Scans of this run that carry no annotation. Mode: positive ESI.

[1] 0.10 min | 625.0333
strong (>30%): 622.0285 623.0306
medium (5-30%): 393.9722 475.9952 477.9874 540.0066 558.0173
weak (<5%): 455.9866

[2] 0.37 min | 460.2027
strong (>30%): 118.0859 268.9476
medium (5-30%): 101.0824 112.0521 127.0394 130.0910 133.0306 133.0609 146.1741 150.0580 178.9516 225.0930 269.9527 270.9450

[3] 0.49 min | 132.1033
strong (>30%): 86.0956
medium (5-30%): 87.1001 91.0567 119.0315 130.0686

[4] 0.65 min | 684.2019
strong (>30%): 152.0569 160.0753 177.1005 322.1283 339.1556
medium (5-30%): 161.0790 231.0446 232.0441 323.1320 340.1578 341.1613 409.0822 427.1015 622.0319

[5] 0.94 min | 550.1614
strong (>30%): 220.0033 238.0157 367.0700 385.0806
medium (5-30%): 120.0792 166.9748 176.0141 178.0219 222.0173 223.0182 339.0788 340.0779 386.0851 387.0838

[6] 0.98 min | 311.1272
strong (>30%): 120.0803
medium (5-30%): 100.0759 103.0554 110.0269 121.0836 131.0509 134.0272 152.0389 157.1102 163.0389 166.0854 181.0638 213.1251
weak (<5%): 164.0394

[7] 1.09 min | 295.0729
strong (>30%): 112.0505 135.0297 152.0568
medium (5-30%): 95.0242 97.0288 153.0441 153.0534
weak (<5%): 96.0275 110.0342 136.0299

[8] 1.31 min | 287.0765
strong (>30%): 112.0507 136.0619
medium (5-30%): 94.0407 95.0260 97.0296 113.0518 137.0636

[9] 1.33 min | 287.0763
strong (>30%): 112.0506 136.0612
medium (5-30%): 94.0413 95.0235 96.0284 97.0281 113.9617 116.0696 119.0339 123.0418 137.0624
weak (<5%): 123.0831

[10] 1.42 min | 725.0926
strong (>30%): 104.0687 622.0306
medium (5-30%): 86.0741 87.0430 98.0331 105.0725 314.9088 377.8758 430.5061 466.0981 477.9967 539.9973 544.0564 623.0310

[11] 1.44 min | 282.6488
strong (>30%): 150.0772
medium (5-30%): 109.0810 120.0824 121.0816 123.0632 131.0557 151.0799 153.0603 175.1214 195.0748 212.1145 217.1248 254.1277 274.1658

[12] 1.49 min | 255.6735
strong (>30%): 110.0710 156.0771
medium (5-30%): 83.0572 84.0799 85.0864 93.0436 95.0628 112.0857 129.1022 138.0658 142.0922 156.1062 167.1676 178.1306

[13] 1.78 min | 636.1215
strong (>30%): 136.0618
medium (5-30%): 82.0401 133.0653 137.0620 152.0582 161.0581 287.0981 305.0511 332.0736 351.0007 383.1893 385.0857 620.9739 636.1189

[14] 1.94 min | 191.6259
strong (>30%): 110.0715
medium (5-30%): 93.0449 95.0626 111.0721 156.0780 178.1298

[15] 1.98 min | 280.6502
strong (>30%): 110.0715 195.0882
medium (5-30%): 111.0746 120.0809 122.0703 127.0813 129.1044 167.0916 168.0952 200.0690 202.1014 207.1207 265.1410 274.1335

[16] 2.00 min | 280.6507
strong (>30%): 110.0708
medium (5-30%): 84.0642 111.0727 122.0701 127.0872 135.0777 136.0751 150.0666 167.0928 195.0872 207.1231 246.1349 264.1501 274.1319

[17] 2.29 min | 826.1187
strong (>30%): 188.0705 622.0290
medium (5-30%): 205.0962 623.0311

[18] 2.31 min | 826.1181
strong (>30%): 188.0708 622.0293
medium (5-30%): 205.0970 623.0304
weak (<5%): 189.0750

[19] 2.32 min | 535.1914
strong (>30%): 188.0706
medium (5-30%): 146.0594 189.0739 205.0980 206.0984
weak (<5%): 147.0606 159.0904 188.1126

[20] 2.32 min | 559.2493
strong (>30%): 188.0705
medium (5-30%): 132.0788 146.0574 189.0697 205.0977 206.0953 227.0802
weak (<5%): 118.0671 155.0333 159.0968 190.0835 295.9889

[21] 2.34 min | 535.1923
strong (>30%): 188.0706
medium (5-30%): 144.0815 146.0580 189.0739 205.0968
weak (<5%): 130.0619 188.1050 206.1041 331.2085

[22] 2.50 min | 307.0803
strong (>30%): 135.0309 136.0612 152.0567
medium (5-30%): 97.0298 98.9824 129.1054 137.0646 139.1240 160.0756 167.0135 175.0085 188.0120 224.8714 246.0744

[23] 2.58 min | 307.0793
strong (>30%): 135.0297 136.0609 152.0569
medium (5-30%): 97.0265 119.0349 129.0992 137.0653 153.0418 160.0741
weak (<5%): 134.0421

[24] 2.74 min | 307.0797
strong (>30%): 135.0303 136.0608 152.0565
medium (5-30%): 97.0302 110.0348 119.0365 153.0545

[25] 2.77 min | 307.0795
strong (>30%): 135.0301 136.0616 152.0566
medium (5-30%): 97.0298 110.0349 119.0338 137.0637 153.0431
weak (<5%): 136.0335

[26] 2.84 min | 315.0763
strong (>30%): 152.0564
medium (5-30%): 84.0815 112.0878 121.0511 129.0999 135.0290 153.0408 153.0598 156.0201 156.1244 240.1327 241.1508 249.8817 261.1963

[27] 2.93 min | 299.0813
strong (>30%): 136.0613
medium (5-30%): 95.0606 119.0352 129.0253 137.0616 187.1172
weak (<5%): 121.0139 131.0797 190.0045 207.0195 227.0201

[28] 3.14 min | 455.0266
strong (>30%): 145.0274 163.0405
medium (5-30%): 84.0423 87.0454 98.0647 135.0434 234.9723 235.9778 244.9590 248.9457 249.9603 252.9748 302.9951 349.0149

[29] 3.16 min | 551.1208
strong (>30%): 163.0390
medium (5-30%): 110.0719 110.9959 118.0424 135.0429 145.0267 164.0415 194.9979 217.0014 266.9737 315.0145 352.0689 367.0322 429.0695

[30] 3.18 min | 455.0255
strong (>30%): 163.0373 252.9790
medium (5-30%): 81.0348 112.0858 145.0258 163.0823 164.0423 216.9517 234.9707 239.0667 240.8902 248.9424 275.9677 333.0040

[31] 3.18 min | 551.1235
strong (>30%): 163.0390
medium (5-30%): 117.0346 135.0413 136.0478 145.0273 164.0445 181.1027 186.1257 228.0462 237.0052 249.9573 391.0218 411.0451 411.0734

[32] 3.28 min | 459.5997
strong (>30%): 136.0626 152.0564
medium (5-30%): 97.0267 110.0369 114.0704 128.0470 137.0651 153.0619 166.0801 178.0703 215.1442 226.0808 226.1821 412.4806

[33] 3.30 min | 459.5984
strong (>30%): 112.0509 136.0615 152.0561
medium (5-30%): 94.0445 97.0285 119.0403 135.0281 136.0383 137.0653 152.0871 153.0569 163.0398 203.0931 306.0369

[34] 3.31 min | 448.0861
strong (>30%): 112.0491 152.0559
medium (5-30%): 95.0247 96.0294 97.0297 124.0379 135.0305 140.9922 148.0382 171.0069 183.1579 210.1034 245.0397 333.0010

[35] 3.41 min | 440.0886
strong (>30%): 112.0501 136.0614
medium (5-30%): 97.0286 113.0365 348.0735 349.0013
weak (<5%): 113.0591 119.0370 120.0404 129.1032 162.0630 193.0448 226.0799 250.0938

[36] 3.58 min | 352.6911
strong (>30%): 241.0977 244.0930 245.0989 257.0931 258.1011 272.0914 289.1196 300.0836 317.1125 335.1229
medium (5-30%): 227.0870 268.0842 271.1079 286.0937

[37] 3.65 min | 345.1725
strong (>30%): 110.0717 176.0802 221.1024
medium (5-30%): 127.0864 194.0911 195.0898 201.1066 207.1227 235.1189 249.0984 267.1091 269.1575 274.1296 275.1321

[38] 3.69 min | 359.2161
strong (>30%): 110.0720 129.1008
medium (5-30%): 82.0672 83.0617 93.0455 140.0816 155.0902 157.0950 177.1069 181.0585 183.1522 197.1029 237.1307 248.1127

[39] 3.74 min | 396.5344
strong (>30%): 110.0699 120.0799 173.1269
medium (5-30%): 103.0549 112.0866 121.0319 121.0822 129.1008 139.0392 165.1034 211.1174 217.1087 225.0989 249.1544

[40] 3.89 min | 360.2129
strong (>30%): 163.0392 211.1084
medium (5-30%): 84.0823 100.0674 111.0796 126.0576 129.1012 135.0421 136.0750 145.0282 164.0433 168.1003 267.0181 360.2111

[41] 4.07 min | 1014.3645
strong (>30%): 160.0966 207.0652
medium (5-30%): 142.0867 161.1010 175.0399 208.0709 225.0742 322.1494 323.1546 351.1098 369.1177 370.1213 531.1711 1014.3641

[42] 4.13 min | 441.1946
strong (>30%): 129.1018 163.0389 200.1400 294.0602
medium (5-30%): 84.0812 145.0285 162.0554 220.0964 224.1752 250.0708 270.1810 291.1689 295.2122 313.2230

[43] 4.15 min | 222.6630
strong (>30%): 84.0816 129.1020
medium (5-30%): 85.0680 85.0838 89.0378 101.1086 111.0936 112.0751 130.0831 130.1043 152.1421 179.1505 183.1139 197.1605

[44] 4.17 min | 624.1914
strong (>30%): 177.0548 622.0280
medium (5-30%): 124.0384 145.0284 178.0576 321.0972 477.9871 540.0042
weak (<5%): 393.9691 475.9934 558.0153

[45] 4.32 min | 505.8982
strong (>30%): 110.0715 129.1027 136.0753 159.0777 235.1452 240.1345
medium (5-30%): 104.0516 146.0627 228.1337 241.1346 247.1301 258.0990 258.1447 275.1255

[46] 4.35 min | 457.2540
strong (>30%): 120.0808 129.1018 130.0687 136.0790 182.1282 183.1136 200.1372 240.1357 263.0742
medium (5-30%): 176.1061 210.1271 242.1457 254.0694 317.2227

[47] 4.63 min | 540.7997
strong (>30%): 169.1331 197.1278 226.1541 443.2478
medium (5-30%): 126.0554 129.1025 171.0775 189.0862 199.0705 247.1285 296.1238 310.2120 334.6983 422.2752

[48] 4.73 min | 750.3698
strong (>30%): 187.0711 187.1436 203.1205 215.1383 272.1604 318.1103 401.2013 456.2455 532.2427 631.3116 750.3721
medium (5-30%): 300.1556 383.1907 613.2964

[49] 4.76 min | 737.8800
strong (>30%): 230.1141 737.8795
medium (5-30%): 120.0805 129.1027 133.0611 141.1006 186.1230 213.0861 217.1329 231.1165 245.1265 415.1869 457.2747 566.7881

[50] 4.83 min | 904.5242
strong (>30%): 174.0573 186.1217 287.0555 288.1017 359.1760 387.1677 388.1698 388.2557 516.2141 757.3948 758.3903 886.5200
medium (5-30%): 517.2059 887.5125

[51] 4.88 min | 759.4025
strong (>30%): 84.0811 129.1009 183.1512 211.1433 227.1012 326.1712 340.1865 759.3916
medium (5-30%): 136.0790 165.0985 244.1273 276.1682 298.1738 701.8318

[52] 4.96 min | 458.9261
strong (>30%): 120.0806 129.1020 130.0854 136.0777 147.1115 150.0627 187.1073 207.1134 215.1008 266.1598 284.1278 294.1839
medium (5-30%): 84.0794 256.1684

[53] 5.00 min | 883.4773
strong (>30%): 883.4781
medium (5-30%): 187.0685 301.1104 397.1674 511.2079 624.2919 625.2943
weak (<5%): 147.1113 260.1934 271.0572 283.1001 373.2762 487.3174 512.2092

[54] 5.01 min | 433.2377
strong (>30%): 86.0938 120.0788 129.1009 130.0483 147.0734 187.1042
medium (5-30%): 84.0434 84.0784 173.1246 185.1632 191.1230 210.1197 313.1495 358.1704

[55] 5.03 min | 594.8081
strong (>30%): 120.0798 129.1017 183.1478 208.1057 227.1134 243.1426 262.1489 376.1950 425.2173 450.2608 486.2512 486.7531 539.2531 594.8098

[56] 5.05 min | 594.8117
strong (>30%): 86.0980 120.0791 129.1022 169.1366 183.1481 351.0858 352.0905 425.2075 450.2645 486.2570 486.7577 539.2548
medium (5-30%): 136.0755 594.8103

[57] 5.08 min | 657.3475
strong (>30%): 177.0546 312.1219
medium (5-30%): 129.1004 145.0285 178.0557 201.1210 313.1244 323.0918 325.1886 486.2510 635.8268 657.3480
weak (<5%): 84.0787 145.0631

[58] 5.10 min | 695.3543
strong (>30%): 129.1025 147.0760 183.1490 230.0773 326.1708 580.8185
medium (5-30%): 130.0493 185.0560 211.1440 276.1701 327.1296 327.1726 502.2974 581.3203

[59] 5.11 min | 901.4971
strong (>30%): 129.1012 901.4938
medium (5-30%): 99.0832 120.0791 147.0747 157.1330 185.1273 228.1690 252.1339 326.1729 527.3179 570.3173 641.3597 827.9684

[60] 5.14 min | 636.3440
strong (>30%): 84.0821 120.0786 129.1019 130.0473 136.0746 147.0745 201.1217 229.1162 244.1291 246.1447 276.1705 570.3286
medium (5-30%): 326.1679 388.6941

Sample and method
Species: Solanum tuberosum
Acquired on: maXis Impact
Material: potato tuber
Method: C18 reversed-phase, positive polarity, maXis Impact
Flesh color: White
Strain: Atlantic
Treatment: Microwaved
Project: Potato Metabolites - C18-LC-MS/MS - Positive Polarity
